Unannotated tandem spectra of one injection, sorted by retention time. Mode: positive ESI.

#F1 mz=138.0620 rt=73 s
- 51.0219[6%]
- 55.9407[11%]
- 65.0418[6%]
- 77.0398[78%]
- 78.0444[5%]
- 79.0514[19%]
- 84.9604[10%]
- 89.0406[9%]
- 91.0529[61%]
- 91.0599[8%]
- 92.0477[5%]
- 92.0644[9%]
- 93.0381[11%]
- 93.0561[14%]
- 93.0733[30%]
- 94.0647[13%]
- 94.0753[5%]
- 96.9621[6%]
- 97.0374[8%]
- 108.0488[6%]
- 119.0799[9%]
- 120.0834[100%]

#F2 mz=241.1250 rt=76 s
- 84.0873[75%]
- 99.0540[34%]
- 99.0626[26%]
- 106.0776[29%]
- 109.0794[43%]
- 114.0500[33%]
- 118.0664[32%]
- 126.0545[29%]
- 136.9337[32%]
- 142.0421[28%]
- 142.9145[74%]
- 152.0742[87%]
- 152.1082[33%]
- 154.9995[29%]
- 161.0737[29%]
- 163.0980[30%]
- 164.0688[28%]
- 166.0744[36%]
- 182.0415[32%]
- 196.0938[100%]
- 197.1043[33%]
- 213.1705[97%]

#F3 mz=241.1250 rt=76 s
- 84.0834[100%]
- 96.0421[29%]
- 98.9435[22%]
- 111.0192[26%]
- 118.0698[30%]
- 118.9259[32%]
- 118.9379[25%]
- 126.0499[23%]
- 127.9892[47%]
- 137.0709[28%]
- 137.0792[22%]
- 137.0881[28%]
- 140.0490[42%]
- 142.0303[29%]
- 151.0777[39%]
- 152.1039[24%]
- 163.9400[25%]
- 168.0958[42%]
- 169.1022[41%]
- 183.9319[29%]
- 196.0950[52%]
- 205.2626[28%]

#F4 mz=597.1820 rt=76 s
- 174.1155[9%]
- 225.1223[9%]
- 269.1375[10%]
- 300.9777[12%]
- 301.0927[47%]
- 319.0996[22%]
- 369.9082[9%]
- 394.9413[10%]
- 427.1134[11%]
- 447.1288[22%]
- 447.1508[100%]
- 448.1384[10%]
- 448.1573[9%]
- 451.1386[20%]
- 451.1603[23%]
- 533.0485[9%]

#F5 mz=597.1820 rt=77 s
- 227.1159[16%]
- 260.0263[18%]
- 319.1056[25%]
- 329.0378[18%]
- 398.1390[19%]
- 400.0246[19%]
- 432.0864[19%]
- 444.1688[18%]
- 447.1435[38%]
- 447.1542[100%]
- 448.1371[19%]
- 448.2520[18%]
- 461.0272[19%]
- 501.0070[29%]
- 538.2107[25%]
- 563.0195[16%]

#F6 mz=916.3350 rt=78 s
- 308.0406[66%]
- 430.5062[68%]
- 447.1501[36%]
- 492.1633[100%]
- 692.9919[70%]
- 734.4861[36%]

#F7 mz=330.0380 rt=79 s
- 77.0395[11%]
- 86.0616[5%]
- 97.0605[5%]
- 105.0769[8%]
- 114.0545[9%]
- 129.0077[6%]
- 135.0487[6%]
- 136.0635[100%]
- 152.8937[5%]
- 171.0604[25%]
- 215.9830[5%]
- 217.1552[8%]
- 219.0973[13%]
- 235.0101[6%]
- 266.1331[12%]
- 267.0320[6%]
- 285.0223[7%]
- 314.1189[5%]
- 314.1552[5%]

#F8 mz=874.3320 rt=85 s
- 265.0880[63%]
- 489.1543[43%]
- 518.9218[39%]
- 543.6980[39%]
- 545.7131[39%]
- 548.9939[50%]
- 564.4452[43%]
- 622.6162[54%]
- 733.0376[39%]
- 741.9241[39%]
- 784.0397[100%]

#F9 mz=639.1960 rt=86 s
- 83.0870[49%]
- 314.1866[38%]
- 330.1345[53%]
- 379.9926[47%]
- 403.1127[72%]
- 405.1245[38%]
- 435.1238[38%]
- 451.0728[57%]
- 463.0106[38%]
- 475.0391[45%]
- 477.0051[51%]
- 488.9062[38%]
- 493.1547[100%]
- 535.9307[38%]
- 575.2578[38%]
- 600.9451[98%]

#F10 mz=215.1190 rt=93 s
- 72.0441[2%]
- 72.0819[6%]
- 97.0812[3%]
- 113.1050[18%]
- 113.1116[27%]
- 114.0918[100%]
- 114.1185[3%]
- 115.0923[15%]
- 156.1141[22%]

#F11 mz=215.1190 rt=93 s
- 72.0452[3%]
- 72.0798[6%]
- 97.0757[4%]
- 113.1072[41%]
- 114.0909[100%]
- 115.0856[8%]
- 115.0939[5%]
- 156.1112[13%]
- 173.1370[2%]

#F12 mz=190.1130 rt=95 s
- 70.0678[13%]
- 81.0707[8%]
- 116.0507[14%]
- 127.0533[5%]
- 128.1071[100%]
- 129.1220[9%]
- 129.1458[5%]
- 144.0470[7%]
- 144.0778[6%]
- 144.0863[8%]
- 172.1388[14%]
- 173.0664[7%]

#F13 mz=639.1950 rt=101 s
- 267.0258[38%]
- 361.1205[55%]
- 457.7575[43%]
- 460.3274[100%]
- 462.9270[45%]
- 493.1635[57%]
- 526.0298[53%]
- 571.1183[43%]
- 595.1065[43%]
- 611.2840[38%]

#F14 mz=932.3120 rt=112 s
- 146.0586[31%]
- 271.0255[50%]
- 440.9841[41%]
- 451.1455[100%]
- 687.0292[48%]
- 771.1523[31%]
- 793.1218[38%]
- 839.8848[50%]
- 917.3234[36%]

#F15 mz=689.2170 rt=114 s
- 351.0914[13%]
- 485.0917[7%]
- 491.1182[4%]
- 504.1654[5%]
- 548.1442[4%]
- 569.1125[5%]
- 623.6686[6%]
- 624.1887[6%]
- 630.1663[5%]
- 643.1882[4%]
- 671.1186[5%]
- 689.2167[100%]

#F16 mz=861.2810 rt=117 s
- 252.0911[6%]
- 281.0068[6%]
- 319.0412[6%]
- 437.1295[6%]
- 454.9718[17%]
- 461.6680[7%]
- 493.0706[6%]
- 539.6318[6%]
- 647.1320[9%]
- 664.2059[6%]
- 681.1270[9%]
- 709.6681[12%]
- 712.2454[15%]
- 731.1377[6%]
- 741.1334[6%]
- 751.5879[6%]
- 843.8661[9%]
- 861.2803[100%]

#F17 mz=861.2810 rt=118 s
- 163.0597[4%]
- 388.1558[4%]
- 562.5894[4%]
- 711.2286[4%]
- 712.2558[6%]
- 739.9091[13%]
- 783.3030[4%]
- 826.2492[7%]
- 861.2891[100%]

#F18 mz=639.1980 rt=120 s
- 243.1284[8%]
- 320.1600[8%]
- 430.1270[10%]
- 436.1726[11%]
- 489.1447[8%]
- 489.1752[19%]
- 490.1650[8%]
- 580.9611[10%]
- 622.1508[8%]
- 639.2035[100%]

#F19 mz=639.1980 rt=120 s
- 108.0647[15%]
- 110.0329[13%]
- 116.0775[12%]
- 144.0160[14%]
- 145.0483[12%]
- 168.0667[12%]
- 238.1119[12%]
- 259.0660[16%]
- 272.0565[14%]
- 286.0699[12%]
- 361.1071[17%]
- 399.9665[88%]
- 404.0617[12%]
- 410.1216[23%]
- 440.1691[12%]
- 443.9894[27%]
- 489.1631[100%]
- 509.1083[12%]
- 548.0262[13%]
- 593.1060[15%]
- 621.2130[13%]

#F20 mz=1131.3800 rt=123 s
- 163.0588[42%]
- 545.1631[47%]
- 610.9026[47%]
- 842.9564[81%]
- 922.7765[51%]
- 949.7659[51%]
- 985.0989[58%]
- 1025.9774[47%]
- 1114.3722[58%]
- 1131.3959[100%]

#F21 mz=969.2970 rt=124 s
- 191.1007[5%]
- 314.7636[6%]
- 381.1198[5%]
- 413.1611[5%]
- 425.1144[7%]
- 563.2666[24%]
- 564.2750[10%]
- 570.2132[5%]
- 640.1572[7%]
- 731.3282[15%]
- 748.3384[11%]
- 761.5802[6%]
- 766.3489[15%]
- 838.0903[5%]
- 866.6805[5%]
- 880.2641[5%]
- 932.3530[5%]
- 932.9614[35%]
- 951.4010[25%]
- 951.4344[20%]
- 952.4160[17%]
- 969.2855[100%]

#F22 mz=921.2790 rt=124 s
- 205.0889[2%]
- 220.1611[2%]
- 363.0917[2%]
- 495.1264[2%]
- 575.1542[2%]
- 581.1891[4%]
- 729.2254[6%]
- 739.5455[3%]
- 753.0731[3%]
- 755.2464[4%]
- 788.2689[2%]
- 900.8426[2%]
- 921.2710[100%]

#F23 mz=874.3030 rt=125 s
- 73.0315[8%]
- 179.0457[12%]
- 179.0569[5%]
- 187.0571[9%]
- 197.0731[12%]
- 205.0682[30%]
- 295.1039[5%]
- 331.1218[6%]
- 350.0522[6%]
- 365.1132[40%]
- 383.1224[100%]
- 384.1316[7%]
- 401.1345[42%]
- 402.1333[6%]
- 445.1358[6%]
- 473.2063[6%]
- 565.2115[5%]
- 602.0345[6%]
- 611.1454[10%]
- 612.6206[8%]
- 615.1590[5%]
- 649.2253[8%]

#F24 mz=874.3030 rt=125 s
- 109.0285[7%]
- 127.0427[6%]
- 189.0490[8%]
- 197.0673[9%]
- 205.0762[32%]
- 283.0751[8%]
- 283.8798[7%]
- 295.1142[7%]
- 347.1024[7%]
- 365.1095[26%]
- 365.1234[25%]
- 366.1106[6%]
- 383.1192[100%]
- 401.1292[60%]
- 402.1358[8%]
- 421.1480[5%]
- 463.1491[6%]
- 533.9534[8%]
- 546.1729[9%]
- 563.1668[7%]
- 847.7081[6%]
- 874.2908[8%]

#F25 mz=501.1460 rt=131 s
- 159.0993[24%]
- 199.1841[23%]
- 226.0671[36%]
- 244.0773[19%]
- 246.0280[19%]
- 272.1186[24%]
- 276.0133[24%]
- 291.1123[23%]
- 298.0889[100%]
- 299.0883[28%]
- 303.1402[31%]
- 303.2107[23%]
- 305.1053[19%]
- 334.0774[64%]
- 355.0727[28%]
- 379.1722[23%]
- 394.1123[21%]
- 399.9962[21%]
- 429.1408[30%]
- 429.1675[19%]
- 440.1583[33%]
- 466.1480[33%]

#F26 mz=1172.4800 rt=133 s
- 150.0867[9%]
- 247.0903[5%]
- 262.1105[5%]
- 296.1414[40%]
- 338.1425[7%]
- 428.1826[10%]
- 556.2399[6%]
- 577.6374[7%]
- 616.2479[100%]
- 616.2673[44%]
- 617.2328[23%]
- 617.2579[6%]
- 748.2791[8%]
- 749.2934[9%]
- 894.3458[20%]
- 894.4061[8%]
- 895.3575[19%]
- 1101.6888[6%]
- 1154.4390[7%]
- 1156.4662[13%]
- 1163.8563[9%]
- 1172.4904[25%]

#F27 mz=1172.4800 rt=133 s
- 133.0605[8%]
- 189.0725[24%]
- 189.0906[13%]
- 260.1320[14%]
- 279.1076[9%]
- 280.1064[9%]
- 296.1469[43%]
- 338.1381[10%]
- 339.1597[14%]
- 470.1831[10%]
- 616.2362[100%]
- 616.2628[71%]
- 617.2584[37%]
- 654.2916[9%]
- 748.2774[9%]
- 748.3127[10%]
- 845.6472[8%]
- 894.3284[22%]
- 894.3619[31%]
- 895.3593[32%]
- 1019.3042[11%]
- 1155.4141[12%]

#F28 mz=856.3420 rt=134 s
- 297.0579[2%]
- 356.1249[1%]
- 365.0996[1%]
- 407.2353[5%]
- 462.1565[2%]
- 505.1234[3%]
- 508.2066[2%]
- 512.0848[2%]
- 565.2228[1%]
- 632.1939[2%]
- 643.1410[3%]
- 654.4126[2%]
- 666.1994[2%]
- 676.7743[2%]
- 813.1868[1%]
- 835.3541[2%]
- 838.3271[7%]
- 838.3491[10%]
- 839.3412[3%]
- 839.7550[2%]
- 840.3347[2%]
- 856.3475[100%]

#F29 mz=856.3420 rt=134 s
- 112.1140[5%]
- 152.0320[4%]
- 352.1848[4%]
- 371.1317[3%]
- 492.8792[5%]
- 514.1619[4%]
- 529.0831[11%]
- 539.2873[10%]
- 570.1178[3%]
- 619.1601[7%]
- 711.1412[3%]
- 724.6239[4%]
- 743.6846[5%]
- 755.1539[3%]
- 764.3457[3%]
- 774.0209[3%]
- 820.3224[3%]
- 838.3333[15%]
- 838.3575[7%]
- 839.3178[5%]
- 839.3375[7%]
- 856.3377[100%]

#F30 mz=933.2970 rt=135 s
- 99.0433[3%]
- 127.0460[7%]
- 480.1933[3%]
- 502.1873[8%]
- 588.1819[3%]
- 638.2231[3%]
- 705.1819[4%]
- 718.8817[3%]
- 835.1442[3%]
- 859.7444[3%]
- 889.0922[4%]
- 904.7092[3%]
- 924.3668[4%]
- 933.2913[100%]

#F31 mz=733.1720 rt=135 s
- 168.0721[6%]
- 184.1246[9%]
- 240.0607[17%]
- 256.1012[21%]
- 280.1415[13%]
- 287.0755[6%]
- 314.0977[6%]
- 314.1879[6%]
- 322.1190[6%]
- 406.1701[6%]
- 414.0695[7%]
- 416.1154[8%]
- 444.0969[8%]
- 469.0614[6%]
- 561.1862[7%]
- 597.1262[9%]
- 609.1475[8%]
- 630.1161[6%]
- 641.9455[9%]
- 670.0463[7%]
- 700.2697[6%]
- 733.1765[100%]

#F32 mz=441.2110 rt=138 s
- 85.0098[7%]
- 85.0364[6%]
- 103.0827[6%]
- 217.1308[8%]
- 222.1287[100%]
- 223.1282[15%]
- 223.1394[9%]
- 230.1231[6%]
- 242.1026[76%]
- 243.1013[9%]
- 268.0856[6%]
- 270.0356[6%]
- 274.1064[7%]
- 279.1379[7%]
- 280.1203[9%]
- 281.1336[8%]
- 308.1525[6%]
- 325.0710[6%]
- 340.9593[6%]
- 344.1883[6%]
- 351.1996[7%]
- 379.1508[11%]

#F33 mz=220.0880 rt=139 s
- 57.0727[7%]
- 65.0474[17%]
- 67.0511[7%]
- 67.0576[15%]
- 72.0442[7%]
- 85.0643[12%]
- 90.0537[24%]
- 90.0593[16%]
- 95.0509[36%]
- 96.0801[30%]
- 98.0203[12%]
- 98.0255[33%]
- 100.0420[8%]
- 103.0777[11%]
- 110.0648[10%]
- 124.0760[100%]
- 134.0954[12%]
- 142.0548[8%]
- 142.0885[30%]
- 146.1033[6%]
- 159.1136[14%]
- 174.0558[11%]

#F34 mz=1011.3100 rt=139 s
- 97.0264[2%]
- 325.1226[2%]
- 473.1622[1%]
- 556.7237[6%]
- 605.3015[2%]
- 616.2139[3%]
- 690.0106[3%]
- 700.3107[3%]
- 746.6577[1%]
- 753.6204[1%]
- 808.3451[1%]
- 814.8668[2%]
- 815.2500[7%]
- 836.5875[1%]
- 848.2088[2%]
- 882.3984[2%]
- 972.2770[1%]
- 993.4623[2%]
- 994.4230[1%]
- 994.4786[1%]
- 1003.8973[1%]
- 1011.3036[100%]

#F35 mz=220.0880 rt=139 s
- 70.0238[6%]
- 70.0316[16%]
- 72.0426[8%]
- 77.0411[12%]
- 84.9639[6%]
- 90.0555[58%]
- 95.0504[14%]
- 95.0564[6%]
- 96.0821[7%]
- 98.0222[18%]
- 98.0289[31%]
- 100.0405[8%]
- 112.0806[7%]
- 113.0594[5%]
- 124.0780[100%]
- 125.0818[9%]
- 138.0541[14%]
- 142.0874[20%]
- 142.0946[6%]
- 157.0596[5%]
- 160.0938[8%]
- 202.1123[5%]

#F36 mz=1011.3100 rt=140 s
- 348.1349[2%]
- 366.1455[2%]
- 557.2965[3%]
- 576.7833[2%]
- 605.2890[2%]
- 614.1238[2%]
- 730.3375[2%]
- 744.2822[4%]
- 782.2000[2%]
- 803.2038[2%]
- 810.2799[2%]
- 993.4489[2%]
- 1011.3004[100%]

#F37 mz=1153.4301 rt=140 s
- 296.1006[3%]
- 385.1116[5%]
- 810.4606[3%]
- 834.3285[3%]
- 874.2167[3%]
- 959.8849[3%]
- 1062.3822[3%]
- 1082.4404[4%]
- 1153.4130[100%]

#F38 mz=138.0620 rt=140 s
- 55.0551[49%]
- 67.0563[54%]
- 68.0580[51%]
- 69.0671[30%]
- 77.0418[67%]
- 79.0560[26%]
- 80.0532[37%]
- 81.0602[77%]
- 82.0700[26%]
- 91.0576[39%]
- 93.0689[36%]
- 94.0597[31%]
- 94.0667[100%]
- 95.0542[37%]
- 95.0667[27%]
- 95.0731[91%]
- 108.0821[84%]
- 109.0913[90%]
- 121.0846[29%]
- 122.0612[36%]
- 123.0681[89%]
- 136.0756[40%]

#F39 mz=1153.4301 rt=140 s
- 367.1185[4%]
- 367.1349[5%]
- 475.1604[5%]
- 492.7458[5%]
- 516.2447[6%]
- 583.2253[4%]
- 661.2250[10%]
- 705.2135[6%]
- 751.2501[5%]
- 759.2411[4%]
- 793.2546[5%]
- 932.9130[6%]
- 949.7019[4%]
- 974.3535[5%]
- 1009.2767[5%]
- 1061.7859[8%]
- 1084.5145[4%]
- 1118.4957[4%]
- 1121.3756[6%]
- 1147.9423[6%]
- 1153.4187[100%]

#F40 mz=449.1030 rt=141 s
- 98.0878[19%]
- 131.1407[12%]
- 146.0817[12%]
- 156.0492[19%]
- 211.1190[16%]
- 215.0785[22%]
- 217.0730[12%]
- 227.0394[17%]
- 227.0558[100%]
- 236.0975[12%]
- 246.0590[15%]
- 251.1008[11%]
- 251.1111[12%]
- 257.0565[15%]
- 261.1064[11%]
- 269.2058[16%]
- 287.0685[13%]
- 290.1216[19%]
- 302.0629[11%]
- 389.2003[12%]
- 404.0581[14%]
- 404.1951[14%]

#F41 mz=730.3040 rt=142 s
- 148.0397[4%]
- 226.1489[5%]
- 242.1521[4%]
- 285.1213[4%]
- 323.0814[4%]
- 398.0477[6%]
- 404.1862[10%]
- 404.1990[16%]
- 405.1964[5%]
- 407.0527[5%]
- 431.4297[6%]
- 453.0981[4%]
- 470.1366[6%]
- 472.2150[5%]
- 526.4427[7%]
- 587.1431[4%]
- 606.5483[4%]
- 613.1183[6%]
- 712.3011[100%]
- 712.3276[25%]
- 713.3110[49%]
- 730.3124[49%]

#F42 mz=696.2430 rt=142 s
- 163.0675[6%]
- 187.0627[36%]
- 187.0705[15%]
- 188.0744[8%]
- 192.0400[6%]
- 205.0733[100%]
- 208.0386[6%]
- 211.0576[6%]
- 283.0782[7%]
- 295.1215[7%]
- 319.0987[14%]
- 320.1217[8%]
- 325.1035[11%]
- 325.1132[6%]
- 344.1870[6%]
- 490.0513[6%]
- 549.1599[7%]
- 550.2905[7%]
- 586.2458[15%]
- 608.2054[6%]
- 616.0505[6%]
- 662.2052[7%]

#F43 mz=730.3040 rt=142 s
- 146.0611[5%]
- 185.1031[7%]
- 187.0654[4%]
- 255.0867[6%]
- 305.0988[2%]
- 326.7009[3%]
- 354.0392[2%]
- 359.1614[3%]
- 371.1858[2%]
- 404.1910[8%]
- 405.2006[5%]
- 422.1373[2%]
- 452.1686[3%]
- 454.1814[3%]
- 505.9055[3%]
- 515.2419[4%]
- 532.2374[4%]
- 550.2521[6%]
- 694.2782[5%]
- 694.3109[5%]
- 712.3058[100%]
- 713.3108[38%]

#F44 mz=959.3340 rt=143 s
- 204.0962[5%]
- 205.0935[7%]
- 312.0714[6%]
- 469.5583[4%]
- 479.0464[5%]
- 616.8347[5%]
- 653.1885[4%]
- 701.2916[6%]
- 711.7715[5%]
- 748.3153[5%]
- 748.3457[8%]
- 748.8301[6%]
- 780.1927[14%]
- 825.2557[4%]
- 840.8652[11%]
- 841.3939[10%]
- 853.2202[5%]
- 863.2388[6%]
- 869.2461[4%]
- 949.4467[4%]
- 951.9200[14%]
- 959.3229[100%]

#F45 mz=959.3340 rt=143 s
- 126.0557[27%]
- 138.0559[89%]
- 168.0650[56%]
- 204.0816[59%]
- 222.0732[35%]
- 443.0799[32%]
- 518.1533[32%]
- 681.2263[30%]
- 705.1115[29%]
- 739.3454[100%]
- 796.8138[36%]
- 801.8622[82%]
- 840.8807[30%]
- 872.2822[35%]
- 923.6882[42%]
- 942.3981[27%]
- 942.9287[30%]
- 951.4260[27%]
- 951.9260[47%]

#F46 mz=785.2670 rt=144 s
- 137.1017[6%]
- 138.0524[5%]
- 213.0753[5%]
- 319.0834[5%]
- 366.1406[6%]
- 402.1595[7%]
- 417.1079[5%]
- 471.1839[4%]
- 489.1567[5%]
- 521.1561[5%]
- 544.0176[9%]
- 609.2011[5%]
- 609.3007[8%]
- 654.3237[5%]
- 668.3150[6%]
- 678.0718[8%]
- 713.2230[6%]
- 716.1536[5%]
- 739.1591[5%]
- 757.2796[6%]
- 774.3901[7%]
- 785.2738[100%]

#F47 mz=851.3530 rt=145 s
- 138.0521[6%]
- 191.1116[8%]
- 234.1014[8%]
- 314.1621[7%]
- 320.1338[6%]
- 330.1465[8%]
- 415.1137[8%]
- 463.2023[11%]
- 514.2220[9%]
- 558.2329[9%]
- 572.0917[14%]
- 593.6821[8%]
- 614.5919[8%]
- 641.5173[7%]
- 648.2750[36%]
- 648.2933[18%]
- 649.2703[24%]
- 649.6832[7%]
- 720.2063[11%]
- 729.1776[7%]
- 753.2983[8%]
- 851.3649[100%]

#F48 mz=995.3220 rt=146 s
- 186.0750[37%]
- 204.0870[100%]
- 222.1026[19%]
- 510.1849[24%]
- 660.2947[20%]
- 682.3146[17%]
- 736.3077[31%]
- 766.3302[18%]
- 776.0200[19%]
- 783.8547[42%]
- 868.3842[35%]
- 876.3849[71%]
- 876.8801[25%]
- 876.9097[17%]
- 885.9189[19%]
- 969.3912[20%]
- 977.9156[68%]
- 978.4463[52%]
- 978.9072[31%]
- 978.9379[17%]
- 986.9079[36%]
- 986.9528[54%]

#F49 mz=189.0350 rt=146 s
- 77.0403[7%]
- 91.0516[4%]
- 95.0611[6%]
- 105.0576[7%]
- 107.0748[5%]
- 109.9645[5%]
- 116.0057[7%]
- 116.0558[6%]
- 118.0676[5%]
- 128.0486[100%]
- 128.0546[31%]
- 129.0424[16%]
- 129.0526[18%]
- 144.0416[9%]
- 144.0470[6%]
- 146.0969[4%]
- 154.0674[4%]
- 158.1069[9%]
- 160.0824[11%]
- 171.0507[16%]
- 171.0593[42%]
- 172.0623[13%]

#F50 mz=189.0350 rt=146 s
- 77.0392[3%]
- 105.0331[3%]
- 116.0417[4%]
- 116.0487[18%]
- 116.0565[7%]
- 118.0647[3%]
- 128.0503[100%]
- 128.0581[26%]
- 129.0445[11%]
- 129.0528[16%]
- 131.0687[4%]
- 131.0763[6%]
- 133.0559[3%]
- 143.0587[5%]
- 144.0495[4%]
- 145.0405[3%]
- 146.0808[4%]
- 146.1001[12%]
- 148.0782[6%]
- 171.0551[45%]
- 171.0653[18%]
- 174.0958[6%]

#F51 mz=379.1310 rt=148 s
- 120.0823[37%]
- 123.0404[30%]
- 138.0564[59%]
- 155.0795[29%]
- 157.1454[44%]
- 167.1234[35%]
- 195.1200[28%]
- 203.0361[37%]
- 214.1424[57%]
- 217.1019[98%]
- 217.1162[100%]
- 218.1164[56%]
- 229.0904[30%]
- 245.0651[29%]
- 245.0926[29%]
- 245.1755[38%]
- 267.1738[44%]
- 269.0242[33%]
- 288.1303[43%]
- 302.1551[86%]
- 336.1483[48%]
- 361.1518[93%]

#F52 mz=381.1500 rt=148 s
- 112.0933[7%]
- 129.1058[13%]
- 131.0521[7%]
- 147.1214[8%]
- 171.0421[6%]
- 171.0490[10%]
- 176.1060[6%]
- 189.0549[63%]
- 189.0696[12%]
- 219.0684[6%]
- 220.1156[6%]
- 235.0608[100%]
- 236.0591[6%]
- 236.1316[7%]
- 269.1361[5%]
- 275.1482[10%]
- 292.1201[10%]
- 293.1500[7%]
- 304.1130[14%]
- 309.1197[6%]
- 340.0154[6%]
- 363.1665[14%]

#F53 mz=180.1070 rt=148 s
- 79.0563[8%]
- 81.0576[6%]
- 82.0677[7%]
- 94.0699[5%]
- 104.0517[6%]
- 105.0659[5%]
- 106.0626[14%]
- 106.0751[7%]
- 107.0620[5%]
- 120.0781[14%]
- 120.0860[7%]
- 121.0920[64%]
- 122.0422[5%]
- 124.0487[5%]
- 134.0972[8%]
- 137.1142[9%]
- 146.0960[100%]
- 147.1019[35%]
- 148.1133[9%]
- 162.1267[93%]
- 162.1343[38%]
- 163.1316[7%]

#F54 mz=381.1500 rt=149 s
- 113.0805[6%]
- 116.0832[5%]
- 129.1206[5%]
- 130.0977[10%]
- 134.9923[5%]
- 137.0907[5%]
- 150.0973[6%]
- 152.0481[10%]
- 189.0536[29%]
- 189.0645[6%]
- 203.1397[5%]
- 220.1213[7%]
- 235.0618[100%]
- 236.0752[5%]
- 261.0668[5%]
- 265.1531[7%]
- 281.0172[5%]
- 292.1210[6%]
- 293.1737[13%]
- 304.1108[5%]
- 322.0721[5%]
- 363.1687[6%]

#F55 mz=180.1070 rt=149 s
- 78.0456[3%]
- 79.0570[4%]
- 91.0595[6%]
- 103.0595[4%]
- 104.0511[3%]
- 106.0697[4%]
- 108.0825[8%]
- 120.0825[30%]
- 120.0914[6%]
- 121.0852[24%]
- 121.0938[12%]
- 123.0546[3%]
- 131.0688[8%]
- 132.0880[5%]
- 138.0673[3%]
- 144.0795[3%]
- 146.0985[100%]
- 147.1020[14%]
- 147.1096[6%]
- 148.1078[5%]
- 152.0733[6%]
- 162.1288[75%]

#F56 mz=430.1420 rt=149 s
- 70.0683[7%]
- 202.1179[7%]
- 206.1296[11%]
- 207.1156[7%]
- 261.1320[12%]
- 267.0822[7%]
- 268.1132[28%]
- 300.1431[100%]
- 323.1641[94%]
- 323.1845[16%]
- 353.1843[7%]
- 359.2258[8%]
- 377.1722[8%]
- 384.1581[30%]
- 384.1721[19%]
- 385.1532[7%]
- 385.1783[17%]
- 412.1518[20%]
- 413.1636[10%]
- 413.1931[7%]
- 413.2084[22%]
- 430.1375[8%]

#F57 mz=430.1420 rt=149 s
- 80.0546[16%]
- 100.0728[9%]
- 129.1191[14%]
- 189.1054[22%]
- 203.1264[11%]
- 220.1177[19%]
- 255.0150[14%]
- 268.1175[13%]
- 272.1121[9%]
- 279.1494[13%]
- 280.1292[11%]
- 300.1395[43%]
- 300.1525[16%]
- 319.6838[14%]
- 323.1661[100%]
- 353.1782[16%]
- 367.0713[13%]
- 384.1670[35%]
- 384.1833[11%]
- 395.2623[11%]
- 413.1919[55%]
- 413.2619[20%]

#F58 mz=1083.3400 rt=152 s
- 523.1953[3%]
- 594.6324[5%]
- 627.1870[4%]
- 630.8651[3%]
- 695.9164[3%]
- 787.1857[3%]
- 817.3083[4%]
- 843.2883[3%]
- 847.1127[3%]
- 895.0959[3%]
- 921.4188[4%]
- 950.8815[4%]
- 953.2834[3%]
- 1083.3397[100%]

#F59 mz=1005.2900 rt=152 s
- 204.0905[5%]
- 406.1124[2%]
- 468.1039[4%]
- 563.2032[3%]
- 725.2477[6%]
- 740.2333[3%]
- 751.2311[3%]
- 753.2915[2%]
- 755.4905[3%]
- 769.1989[2%]
- 769.2457[3%]
- 799.2454[8%]
- 825.2010[2%]
- 876.9211[2%]
- 927.5446[2%]
- 961.2181[3%]
- 961.2799[24%]
- 962.2876[13%]
- 963.1978[3%]
- 987.2812[3%]
- 1005.2782[100%]

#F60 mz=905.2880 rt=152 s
- 85.0331[6%]
- 191.1218[8%]
- 204.0850[5%]
- 259.0363[5%]
- 311.0889[9%]
- 441.2268[12%]
- 458.1494[10%]
- 460.7366[12%]
- 506.4295[6%]
- 531.1145[6%]
- 599.6254[14%]
- 669.7134[6%]
- 685.2736[11%]
- 711.2624[7%]
- 736.2219[5%]
- 739.3102[7%]
- 748.3249[7%]
- 779.3293[8%]
- 788.3615[5%]
- 793.5795[8%]
- 841.2360[8%]
- 905.2968[100%]

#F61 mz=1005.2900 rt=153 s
- 186.0783[20%]
- 265.0820[25%]
- 375.1104[23%]
- 424.1228[72%]
- 474.1788[60%]
- 593.2530[24%]
- 605.1729[24%]
- 715.2471[24%]
- 725.2260[37%]
- 769.2166[25%]
- 769.2368[27%]
- 796.2610[24%]
- 799.4403[25%]
- 834.1977[26%]
- 843.2072[22%]
- 843.2389[62%]
- 877.3320[25%]
- 909.1143[24%]
- 925.3962[28%]
- 961.2651[61%]
- 961.3037[57%]
- 962.2846[100%]

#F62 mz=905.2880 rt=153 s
- 163.0570[5%]
- 271.0221[5%]
- 307.1593[5%]
- 447.0994[7%]
- 505.1532[5%]
- 526.0695[5%]
- 529.0990[5%]
- 530.1019[5%]
- 598.1960[5%]
- 676.1680[15%]
- 690.6396[6%]
- 735.5651[11%]
- 777.2841[11%]
- 802.0217[6%]
- 809.2450[8%]
- 860.2452[6%]
- 863.3615[6%]
- 893.2909[6%]
- 894.5098[6%]
- 905.2822[100%]

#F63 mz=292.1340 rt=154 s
- 55.0577[11%]
- 91.0551[15%]
- 101.0639[9%]
- 103.0383[14%]
- 113.0722[10%]
- 130.0959[14%]
- 134.1445[17%]
- 145.0686[10%]
- 146.9569[11%]
- 147.0458[100%]
- 154.0001[11%]
- 156.0810[9%]
- 157.1162[17%]
- 171.0835[17%]
- 172.0174[22%]
- 173.1153[18%]
- 176.1074[17%]
- 193.0776[12%]
- 204.0973[13%]
- 258.0506[9%]
- 260.1685[10%]
- 274.1634[14%]

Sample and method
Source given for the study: cover crops
Preparation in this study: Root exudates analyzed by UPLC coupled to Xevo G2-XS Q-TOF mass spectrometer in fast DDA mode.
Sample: material: root exudate
Study: CoverCrop RootExudates LCMS/MS DDA
Keywords: cover crops
Accession: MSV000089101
